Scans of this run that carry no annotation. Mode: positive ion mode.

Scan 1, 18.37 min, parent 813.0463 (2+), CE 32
BEGIN PEAKS
[125.0000, 142]
[163.0158, 160]
[184.0735, 320]
[363.9852, 100]
[478.3293, 627]
[479.3319, 118]
[496.2339, 169]
[497.2348, 83]
[502.3291, 198]
[504.3451, 118]
[528.3455, 999]
[529.3491, 211]
[601.5196, 216]
[1097.7448, 85]
END PEAKS

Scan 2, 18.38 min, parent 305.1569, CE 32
BEGIN PEAKS
[51.9403, 94]
[67.9350, 181]
[201.8657, 207]
[202.8734, 483]
[203.8800, 142]
[216.8889, 89]
[218.8683, 582]
[219.8755, 203]
[220.8840, 780]
[221.8854, 76]
[234.8987, 118]
[242.9045, 95]
[290.9627, 224]
[305.1577, 999]
END PEAKS

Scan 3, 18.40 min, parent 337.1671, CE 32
BEGIN PEAKS
[170.9951, 272]
[174.9885, 228]
[185.0118, 257]
[189.0052, 528]
[201.8644, 289]
[202.8733, 911]
[203.8790, 215]
[218.8676, 999]
[219.8739, 266]
[220.8837, 914]
[225.0419, 279]
[290.9639, 783]
[308.9774, 767]
[337.1649, 629]
END PEAKS

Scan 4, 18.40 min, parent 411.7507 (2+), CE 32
BEGIN PEAKS
[86.0966, 245]
[104.1072, 63]
[125.0004, 71]
[184.0735, 999]
[185.0766, 55]
[259.0022, 52]
[294.1547, 83]
[295.1543, 56]
[345.2085, 84]
[386.2608, 269]
[386.7612, 72]
[395.2678, 54]
[462.3349, 283]
[463.3374, 55]
END PEAKS

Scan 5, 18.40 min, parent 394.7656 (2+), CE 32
BEGIN PEAKS
[86.0966, 237]
[102.0905, 80]
[184.0739, 999]
[218.8738, 81]
[259.0001, 92]
[293.1535, 128]
[293.6532, 74]
[294.1550, 149]
[327.2184, 222]
[385.2647, 158]
[385.7612, 257]
[386.2675, 79]
[451.1274, 73]
[462.3341, 135]
END PEAKS

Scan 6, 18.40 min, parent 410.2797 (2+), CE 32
BEGIN PEAKS
[86.0964, 153]
[124.9998, 55]
[184.0734, 999]
[259.0013, 68]
[293.1512, 212]
[294.1594, 117]
[300.1581, 65]
[359.1647, 95]
[384.7610, 164]
[385.2617, 318]
[385.7607, 404]
[394.7648, 92]
[401.7706, 60]
[462.3337, 118]
END PEAKS

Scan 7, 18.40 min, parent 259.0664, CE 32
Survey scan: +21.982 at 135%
BEGIN PEAKS
[67.9348, 60]
[167.0197, 101]
[183.0149, 52]
[185.0290, 288]
[197.0294, 130]
[201.0254, 83]
[201.8666, 87]
[203.8803, 50]
[215.0403, 995]
[218.8684, 178]
[219.8757, 180]
[227.0449, 71]
[231.0360, 57]
[245.0509, 999]
END PEAKS

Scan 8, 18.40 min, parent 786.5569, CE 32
BEGIN PEAKS
[60.0810, 23]
[86.0964, 119]
[124.9999, 87]
[184.0734, 999]
[185.0765, 163]
[186.0777, 23]
END PEAKS

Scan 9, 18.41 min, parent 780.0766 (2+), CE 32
BEGIN PEAKS
[146.9818, 999]
[184.0734, 415]
[465.2343, 42]
[570.5239, 99]
[575.5030, 247]
[597.4856, 796]
[623.5003, 78]
[694.5168, 102]
[721.4786, 699]
[747.4955, 48]
[753.5854, 110]
[754.5903, 43]
[806.5683, 107]
[807.5779, 47]
END PEAKS

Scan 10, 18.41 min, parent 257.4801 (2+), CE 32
BEGIN PEAKS
[125.0269, 331]
[140.0684, 202]
[180.9614, 716]
[194.9763, 396]
[196.9572, 707]
[202.8849, 438]
[203.8820, 129]
[210.9718, 999]
[214.9658, 132]
[217.8834, 301]
[218.8819, 425]
[219.8763, 154]
[224.9879, 249]
[227.4537, 252]
END PEAKS

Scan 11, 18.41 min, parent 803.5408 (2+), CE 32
BEGIN PEAKS
[125.0000, 201]
[146.9819, 352]
[163.0159, 181]
[184.0734, 854]
[363.9845, 323]
[462.3355, 648]
[478.3290, 683]
[496.2354, 280]
[502.3296, 187]
[528.3447, 999]
[529.3480, 216]
[601.5192, 276]
[621.4854, 679]
[745.4752, 593]
END PEAKS

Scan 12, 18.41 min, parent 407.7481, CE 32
BEGIN PEAKS
[58.9598, 149]
[86.0966, 999]
[120.0310, 165]
[124.9999, 260]
[163.0150, 192]
[184.0737, 478]
[189.0055, 274]
[229.7705, 165]
[338.1683, 378]
[383.2672, 237]
END PEAKS

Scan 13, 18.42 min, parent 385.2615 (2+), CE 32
BEGIN PEAKS
[55.1428, 107]
[86.0963, 256]
[90.9766, 117]
[100.1117, 127]
[181.0715, 191]
[184.0725, 999]
[266.9807, 219]
[279.1379, 161]
[356.4026, 121]
[356.8832, 136]
[365.4065, 162]
[365.9040, 194]
[376.2738, 225]
[496.1429, 117]
END PEAKS

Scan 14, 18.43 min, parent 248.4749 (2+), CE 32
BEGIN PEAKS
[146.9753, 324]
[147.9926, 170]
[159.0639, 421]
[188.0229, 355]
[189.0059, 237]
[217.0080, 189]
[220.4452, 328]
[227.4520, 999]
[227.9523, 359]
[229.4514, 168]
[234.0295, 203]
[236.4559, 473]
[289.9200, 207]
[302.7888, 175]
END PEAKS

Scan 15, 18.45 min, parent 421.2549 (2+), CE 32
BEGIN PEAKS
[86.0964, 723]
[125.0003, 268]
[155.9607, 105]
[163.0156, 312]
[184.0735, 632]
[190.0031, 125]
[338.1665, 153]
[364.1818, 250]
[419.2527, 108]
[478.3290, 999]
[479.3298, 223]
[504.3431, 359]
[506.3576, 282]
[528.3484, 132]
END PEAKS

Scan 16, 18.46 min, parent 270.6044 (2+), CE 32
BEGIN PEAKS
[95.0856, 356]
[109.1012, 344]
[140.9850, 433]
[161.1327, 403]
[175.1482, 383]
[198.8801, 363]
[200.9001, 999]
[214.9098, 804]
[216.8866, 660]
[218.8900, 622]
[228.9415, 833]
[229.9392, 468]
[256.0008, 585]
[321.0000, 432]
END PEAKS

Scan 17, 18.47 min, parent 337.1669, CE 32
BEGIN PEAKS
[170.9958, 364]
[174.9901, 349]
[185.0123, 377]
[189.0055, 780]
[202.8737, 263]
[203.0216, 262]
[218.8677, 392]
[220.8839, 294]
[225.0425, 364]
[239.0569, 270]
[290.9650, 238]
[308.9769, 304]
[335.1525, 200]
[337.1682, 999]
END PEAKS

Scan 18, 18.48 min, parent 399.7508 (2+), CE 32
BEGIN PEAKS
[69.0698, 63]
[81.0701, 78]
[86.0965, 385]
[95.0858, 88]
[104.1073, 73]
[125.0000, 88]
[184.0734, 657]
[189.0072, 88]
[335.1616, 209]
[336.1703, 157]
[337.1666, 186]
[338.1658, 330]
[462.3345, 999]
[463.3393, 185]
END PEAKS

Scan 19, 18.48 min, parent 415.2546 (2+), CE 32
BEGIN PEAKS
[86.0964, 464]
[95.0852, 70]
[125.0003, 166]
[163.0159, 203]
[184.0737, 264]
[189.0061, 98]
[190.0022, 123]
[337.1649, 125]
[338.1651, 442]
[339.1675, 81]
[433.2693, 88]
[492.3453, 999]
[493.3466, 247]
[502.3323, 114]
END PEAKS

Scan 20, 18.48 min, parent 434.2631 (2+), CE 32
BEGIN PEAKS
[86.0964, 598]
[125.0004, 214]
[163.0148, 218]
[174.9904, 85]
[184.0735, 828]
[189.0059, 128]
[190.0028, 108]
[340.1774, 119]
[364.1819, 241]
[445.2727, 102]
[504.3452, 999]
[505.3456, 221]
[528.3463, 186]
[530.3600, 155]
END PEAKS

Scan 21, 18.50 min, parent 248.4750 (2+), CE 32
BEGIN PEAKS
[96.9374, 222]
[146.9755, 348]
[147.9923, 167]
[159.0651, 429]
[186.0082, 182]
[188.0216, 436]
[220.4443, 373]
[227.4515, 999]
[227.9528, 319]
[229.4492, 219]
[233.1533, 160]
[234.0318, 195]
[236.4563, 477]
[289.9193, 270]
END PEAKS

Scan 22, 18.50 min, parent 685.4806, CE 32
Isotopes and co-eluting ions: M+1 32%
BEGIN PEAKS
[184.0743, 726]
[216.1745, 555]
[264.1922, 546]
[302.7649, 552]
[317.2113, 999]
[325.2122, 578]
[381.2429, 642]
[383.2505, 540]
END PEAKS

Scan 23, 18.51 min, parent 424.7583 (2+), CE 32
BEGIN PEAKS
[81.0698, 47]
[86.0964, 302]
[95.0856, 44]
[104.1074, 84]
[125.0003, 95]
[140.9843, 40]
[184.0735, 999]
[345.2085, 132]
[362.1613, 44]
[365.1931, 145]
[462.3340, 70]
[488.3488, 338]
[489.3520, 54]
[504.3404, 76]
END PEAKS

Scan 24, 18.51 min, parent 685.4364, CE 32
BEGIN PEAKS
[140.0349, 653]
[184.0740, 798]
[302.8112, 999]
[317.2150, 936]
[438.8360, 701]
END PEAKS

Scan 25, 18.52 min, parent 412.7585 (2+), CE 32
BEGIN PEAKS
[71.0858, 127]
[85.1011, 97]
[86.0964, 380]
[104.1070, 160]
[125.0004, 126]
[140.9853, 67]
[184.0735, 999]
[211.0258, 54]
[301.1420, 68]
[359.1625, 76]
[360.1717, 93]
[362.1650, 119]
[464.3509, 813]
[465.3548, 173]
END PEAKS

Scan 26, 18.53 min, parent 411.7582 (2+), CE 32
BEGIN PEAKS
[71.0855, 196]
[85.1012, 100]
[86.0965, 440]
[104.1071, 215]
[125.0002, 101]
[184.0732, 390]
[268.6403, 101]
[312.0269, 84]
[358.1698, 277]
[359.1671, 857]
[360.1666, 156]
[464.3499, 999]
[465.3508, 196]
[542.2297, 84]
END PEAKS

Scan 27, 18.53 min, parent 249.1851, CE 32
BEGIN PEAKS
[96.9378, 28]
[116.9854, 15]
[131.0012, 18]
[145.9685, 20]
[146.9752, 42]
[147.9911, 31]
[163.0401, 17]
[189.0063, 21]
[209.8785, 15]
[217.0138, 16]
[227.9519, 31]
[233.1544, 98]
[236.9601, 14]
[249.1861, 999]
END PEAKS

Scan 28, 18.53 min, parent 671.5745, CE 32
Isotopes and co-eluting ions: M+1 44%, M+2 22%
BEGIN PEAKS
[144.9181, 53]
[147.1185, 47]
[148.8425, 52]
[154.8215, 58]
[303.2302, 431]
[671.5810, 999]
END PEAKS

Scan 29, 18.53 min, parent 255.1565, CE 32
BEGIN PEAKS
[76.9327, 251]
[84.9597, 205]
[87.0808, 999]
[94.0919, 158]
[189.0083, 202]
[195.0983, 177]
[196.9569, 221]
[200.8934, 200]
[208.9735, 209]
[209.0138, 191]
[212.8793, 486]
[215.8867, 232]
[216.8890, 203]
[230.8941, 144]
END PEAKS

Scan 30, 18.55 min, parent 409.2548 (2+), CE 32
BEGIN PEAKS
[86.0965, 393]
[125.0001, 141]
[163.0156, 152]
[184.0736, 205]
[189.0060, 72]
[190.0036, 88]
[338.1725, 72]
[339.1818, 67]
[340.1809, 573]
[341.1852, 82]
[419.2549, 92]
[478.3294, 999]
[479.3334, 216]
[504.3444, 111]
END PEAKS

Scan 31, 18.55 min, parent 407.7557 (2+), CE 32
BEGIN PEAKS
[86.0965, 444]
[125.0001, 171]
[163.0154, 157]
[184.0736, 999]
[335.1663, 227]
[336.1856, 278]
[337.1827, 713]
[338.1854, 95]
[355.1928, 201]
[398.7679, 311]
[399.2689, 134]
[478.3294, 953]
[479.3321, 185]
[504.3463, 124]
END PEAKS

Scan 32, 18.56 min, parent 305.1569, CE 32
BEGIN PEAKS
[51.9403, 112]
[67.9350, 177]
[201.8653, 197]
[202.8734, 487]
[203.8804, 149]
[216.8892, 74]
[218.8681, 568]
[219.8749, 215]
[220.8842, 774]
[221.8843, 70]
[234.9001, 145]
[242.9051, 104]
[290.9632, 208]
[305.1578, 999]
END PEAKS

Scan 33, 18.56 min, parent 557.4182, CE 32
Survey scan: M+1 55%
BEGIN PEAKS
[217.0824, 108]
[232.1079, 515]
[398.4342, 78]
[471.3418, 89]
[472.9845, 72]
[500.3591, 99]
[501.3559, 538]
[557.4191, 999]
END PEAKS

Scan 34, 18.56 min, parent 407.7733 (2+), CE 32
BEGIN PEAKS
[86.0965, 427]
[124.9998, 132]
[163.0159, 160]
[184.0735, 613]
[335.1674, 234]
[336.1854, 253]
[337.1830, 709]
[338.1857, 87]
[355.1931, 245]
[398.7692, 207]
[419.2559, 105]
[478.3293, 999]
[479.3329, 211]
[504.3477, 108]
END PEAKS

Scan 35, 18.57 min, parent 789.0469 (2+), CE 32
BEGIN PEAKS
[125.0000, 121]
[163.0155, 147]
[184.0735, 169]
[363.9861, 73]
[445.2713, 75]
[478.3292, 600]
[479.3329, 114]
[496.2340, 158]
[497.2329, 77]
[504.3449, 999]
[505.3478, 212]
[522.2496, 83]
[577.5187, 197]
[1073.7411, 85]
END PEAKS

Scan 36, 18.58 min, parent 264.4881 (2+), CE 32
BEGIN PEAKS
[96.9379, 98]
[128.9639, 78]
[146.9751, 191]
[220.4439, 222]
[220.9447, 69]
[227.4516, 999]
[227.9515, 344]
[229.4496, 149]
[234.4592, 448]
[234.9587, 167]
[236.4569, 426]
[236.9571, 147]
[243.4643, 177]
[289.9189, 154]
END PEAKS

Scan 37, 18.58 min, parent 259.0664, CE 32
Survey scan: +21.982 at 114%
BEGIN PEAKS
[67.9350, 55]
[167.0192, 105]
[183.0144, 63]
[185.0297, 322]
[197.0291, 123]
[201.0247, 72]
[201.8661, 75]
[203.8823, 48]
[215.0401, 998]
[218.8685, 187]
[219.8756, 159]
[227.0499, 85]
[231.0373, 55]
[245.0505, 999]
END PEAKS

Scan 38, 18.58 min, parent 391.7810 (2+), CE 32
BEGIN PEAKS
[57.0703, 182]
[86.0966, 465]
[149.0236, 621]
[240.0992, 177]
[266.9801, 161]
[282.9378, 381]
[300.9459, 240]
[305.2333, 179]
[323.2436, 874]
[324.2458, 157]
[341.2549, 561]
[376.9226, 260]
[478.3292, 999]
[488.2886, 233]
END PEAKS

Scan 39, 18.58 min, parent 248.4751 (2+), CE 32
BEGIN PEAKS
[96.9371, 207]
[99.0437, 235]
[146.9749, 534]
[147.9911, 221]
[159.0667, 611]
[188.0225, 364]
[189.0058, 231]
[220.4444, 551]
[227.4524, 999]
[227.9544, 466]
[229.4515, 325]
[236.4577, 636]
[236.9575, 254]
[289.9177, 299]
END PEAKS

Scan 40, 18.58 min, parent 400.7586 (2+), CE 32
BEGIN PEAKS
[86.0964, 536]
[184.0740, 574]
[189.0063, 162]
[311.2947, 198]
[321.2131, 350]
[322.2139, 246]
[337.1661, 250]
[338.1653, 306]
[339.2189, 259]
[340.2302, 222]
[464.3494, 999]
[465.3522, 199]
[478.3307, 214]
[479.3314, 300]
END PEAKS

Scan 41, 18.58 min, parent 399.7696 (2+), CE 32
BEGIN PEAKS
[86.0966, 377]
[125.0004, 101]
[163.0161, 116]
[184.0730, 193]
[311.2950, 87]
[313.2046, 123]
[321.2103, 999]
[322.2130, 156]
[335.1678, 306]
[339.2200, 761]
[340.2191, 97]
[464.3546, 255]
[478.3293, 909]
[479.3293, 132]
END PEAKS

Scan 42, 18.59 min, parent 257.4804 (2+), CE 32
BEGIN PEAKS
[125.0270, 451]
[140.0679, 310]
[180.9616, 756]
[194.9773, 338]
[196.9563, 673]
[197.9567, 194]
[202.8844, 436]
[210.9722, 999]
[217.8826, 225]
[218.8807, 321]
[219.8799, 134]
[224.9882, 319]
[227.4542, 290]
[302.8139, 159]
END PEAKS

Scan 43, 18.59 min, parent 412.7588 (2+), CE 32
BEGIN PEAKS
[86.0967, 459]
[91.0555, 108]
[100.1124, 157]
[184.0730, 999]
[185.0120, 208]
[189.0091, 278]
[301.1435, 119]
[327.2058, 111]
[337.1707, 233]
[338.1680, 160]
[339.1816, 145]
[464.3466, 394]
[478.3307, 109]
[488.3481, 417]
END PEAKS

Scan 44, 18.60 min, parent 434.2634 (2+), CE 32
BEGIN PEAKS
[86.0966, 542]
[104.1069, 78]
[124.9999, 212]
[155.9611, 82]
[163.0168, 219]
[184.0732, 910]
[189.0059, 138]
[190.0042, 87]
[390.1962, 128]
[419.2555, 125]
[434.2581, 62]
[478.3296, 999]
[479.3301, 161]
[504.3392, 139]
END PEAKS

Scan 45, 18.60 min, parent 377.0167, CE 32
BEGIN PEAKS
[278.9430, 203]
[296.9509, 392]
[316.9583, 199]
[321.3825, 237]
[328.4042, 198]
[331.3961, 192]
[337.4116, 256]
[340.4040, 260]
[346.9172, 183]
[348.4082, 336]
[348.9140, 275]
[349.4085, 999]
[349.9068, 170]
[358.4153, 328]
END PEAKS

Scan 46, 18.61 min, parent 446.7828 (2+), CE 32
BEGIN PEAKS
[86.0968, 412]
[124.9989, 157]
[163.0153, 264]
[184.0752, 271]
[185.0118, 119]
[189.0064, 115]
[302.7800, 117]
[337.1701, 134]
[339.1811, 140]
[340.1838, 160]
[478.3269, 999]
[479.3306, 279]
[504.3466, 257]
[506.3606, 278]
END PEAKS

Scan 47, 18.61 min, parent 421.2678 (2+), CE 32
BEGIN PEAKS
[71.1446, 193]
[86.0969, 842]
[124.9986, 217]
[184.0726, 999]
[185.1413, 232]
[389.2204, 293]
[478.3317, 583]
END PEAKS

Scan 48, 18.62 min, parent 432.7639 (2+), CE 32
BEGIN PEAKS
[86.0962, 719]
[89.0595, 206]
[125.0001, 197]
[133.0859, 234]
[184.0742, 291]
[302.7949, 347]
[359.1671, 245]
[386.2011, 299]
[387.2008, 717]
[404.9203, 294]
[478.3316, 999]
[479.3315, 197]
[506.3683, 334]
[554.3567, 236]
END PEAKS

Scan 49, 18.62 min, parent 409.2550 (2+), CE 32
BEGIN PEAKS
[86.0965, 360]
[124.9997, 103]
[163.0156, 173]
[171.9939, 65]
[184.0745, 103]
[185.0102, 80]
[186.0093, 73]
[339.1811, 61]
[340.1802, 478]
[341.1830, 68]
[358.1923, 61]
[419.2542, 91]
[478.3293, 999]
[479.3336, 202]
END PEAKS

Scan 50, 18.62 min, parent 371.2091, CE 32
BEGIN PEAKS
[131.0007, 269]
[170.9952, 574]
[174.9903, 562]
[185.0120, 847]
[189.0055, 919]
[199.0271, 522]
[202.8738, 839]
[203.0220, 455]
[292.9218, 286]
[304.9416, 996]
[310.9344, 508]
[322.9513, 743]
[337.1684, 405]
[339.1830, 999]
END PEAKS

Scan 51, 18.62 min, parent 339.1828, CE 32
BEGIN PEAKS
[131.0005, 362]
[170.9961, 440]
[174.9903, 557]
[185.0116, 687]
[189.0059, 999]
[199.0268, 430]
[202.8738, 994]
[203.0208, 424]
[218.8680, 511]
[220.8845, 714]
[292.9182, 330]
[304.9414, 684]
[310.9310, 796]
[322.9523, 709]
END PEAKS

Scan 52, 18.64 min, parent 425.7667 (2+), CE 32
BEGIN PEAKS
[69.0700, 78]
[83.0855, 89]
[86.0965, 323]
[104.1072, 102]
[124.9998, 125]
[140.9852, 49]
[184.0735, 999]
[359.1647, 97]
[360.1683, 64]
[362.1644, 80]
[365.1935, 73]
[464.3449, 82]
[490.3658, 574]
[491.3673, 129]
END PEAKS

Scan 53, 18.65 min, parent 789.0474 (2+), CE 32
BEGIN PEAKS
[125.0002, 132]
[146.9808, 57]
[163.0161, 76]
[184.0735, 999]
[185.0767, 212]
[186.0775, 86]
[478.3297, 327]
[479.3316, 59]
[496.2357, 87]
[504.3446, 541]
[505.3458, 108]
[577.5198, 112]
[603.5339, 64]
[729.4850, 62]
END PEAKS

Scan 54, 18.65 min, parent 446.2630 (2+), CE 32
BEGIN PEAKS
[71.0730, 59]
[86.0964, 466]
[125.0002, 190]
[140.9850, 56]
[155.9619, 82]
[163.0157, 199]
[169.9780, 43]
[181.0251, 48]
[184.0735, 581]
[189.0055, 95]
[386.1654, 65]
[506.3606, 999]
[507.3671, 206]
[550.3337, 54]
END PEAKS

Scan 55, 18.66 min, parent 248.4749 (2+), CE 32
BEGIN PEAKS
[96.9378, 176]
[146.9749, 360]
[147.9913, 184]
[159.0654, 433]
[186.0066, 176]
[188.0209, 415]
[189.0075, 191]
[220.4443, 433]
[227.4511, 999]
[227.9529, 251]
[229.4509, 218]
[234.0310, 201]
[236.4568, 381]
[289.9214, 182]
END PEAKS

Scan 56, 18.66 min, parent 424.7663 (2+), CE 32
BEGIN PEAKS
[69.0700, 167]
[83.0858, 140]
[86.0964, 432]
[97.1013, 144]
[104.1075, 194]
[184.0732, 440]
[281.6505, 230]
[312.0295, 105]
[327.2173, 102]
[358.1699, 319]
[359.1669, 822]
[360.1638, 134]
[490.3652, 999]
[491.3693, 195]
END PEAKS

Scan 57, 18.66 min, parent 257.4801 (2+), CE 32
BEGIN PEAKS
[125.0265, 396]
[140.0683, 201]
[180.9616, 575]
[194.9779, 390]
[196.9572, 740]
[199.8774, 134]
[200.8983, 156]
[202.8860, 402]
[210.9715, 999]
[217.8804, 240]
[218.8819, 294]
[219.8824, 189]
[224.9901, 354]
[227.4514, 188]
END PEAKS

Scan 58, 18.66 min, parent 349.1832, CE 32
BEGIN PEAKS
[102.8575, 8]
[139.0147, 14]
[200.8791, 61]
[216.8724, 48]
[218.8904, 57]
[228.8753, 11]
[272.9827, 53]
[302.9456, 61]
[303.9437, 10]
[320.9588, 87]
[349.1830, 999]
END PEAKS

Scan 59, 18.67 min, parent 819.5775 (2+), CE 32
BEGIN PEAKS
[125.0001, 74]
[146.9820, 392]
[184.0737, 999]
[185.0764, 122]
[504.3431, 52]
[615.5361, 56]
[636.5314, 104]
[637.5173, 226]
[673.5181, 82]
[760.5248, 263]
[761.5104, 198]
[782.5714, 115]
[797.5123, 62]
[856.5801, 81]
END PEAKS

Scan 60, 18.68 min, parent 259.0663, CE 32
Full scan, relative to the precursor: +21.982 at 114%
BEGIN PEAKS
[167.0190, 122]
[183.0149, 55]
[185.0296, 311]
[197.0299, 135]
[201.0262, 75]
[201.8651, 71]
[203.8806, 51]
[213.0262, 72]
[215.0404, 946]
[218.8686, 213]
[219.8754, 179]
[227.0542, 90]
[231.0361, 60]
[245.0510, 999]
END PEAKS

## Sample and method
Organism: Homo sapiens
Acquired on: Thermo Q Exactive HF-X Orbitrap
Sample: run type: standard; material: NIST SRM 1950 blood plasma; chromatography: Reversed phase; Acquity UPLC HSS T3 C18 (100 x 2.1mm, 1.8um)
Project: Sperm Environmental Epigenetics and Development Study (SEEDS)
